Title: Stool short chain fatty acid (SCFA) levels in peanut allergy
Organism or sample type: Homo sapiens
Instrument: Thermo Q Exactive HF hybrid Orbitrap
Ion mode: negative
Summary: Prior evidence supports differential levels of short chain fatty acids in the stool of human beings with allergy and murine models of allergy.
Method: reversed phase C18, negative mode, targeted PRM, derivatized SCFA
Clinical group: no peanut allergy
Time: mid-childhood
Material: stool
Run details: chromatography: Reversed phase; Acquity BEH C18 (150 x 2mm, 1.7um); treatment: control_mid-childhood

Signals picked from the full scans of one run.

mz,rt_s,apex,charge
174.0859,530,3.0e4,-
199.0826,530,3.0e4,-
236.9294,531,3.7e4,-
161.0559,531,3.3e4,-
290.1162,531,3.1e4,-
163.0254,531,2.4e4,-
178.9482,532,3.0e4,-
205.9364,532,3.3e4,-
154.0249,532,3.7e4,-
150.0300,532,2.9e4,-
292.1319,532,2.6e4,-
174.0301,533,4.6e4,-
318.1212,533,2.7e4,-
258.9159,533,3.1e4,-
212.8344,534,2.9e4,-
308.9981,534,2.9e4,-
186.0435,534,2.6e4,-
245.0681,535,4.9e4,-
177.0663,535,4.4e4,-
252.0739,535,4.1e4,-
298.1423,535,4.0e4,-
357.1433,535,3.7e4,-
362.1487,535,3.5e4,-
161.0654,535,3.2e4,-
160.0871,535,2.8e4,-
282.0998,535,4.7e4,-
333.1221,535,4.4e4,-
199.0824,535,4.4e4,-
228.0524,535,4.3e4,-
300.1104,535,4.2e4,-
229.0921,535,4.2e4,-
280.1318,535,4.2e4,-
346.1271,535,4.1e4,-
333.1319,535,3.9e4,-
172.0720,535,3.9e4,-
163.0253,535,3.9e4,-
170.0352,535,3.6e4,-
350.1485,535,3.4e4,-
221.0871,535,3.2e4,-
310.1165,535,3.1e4,-
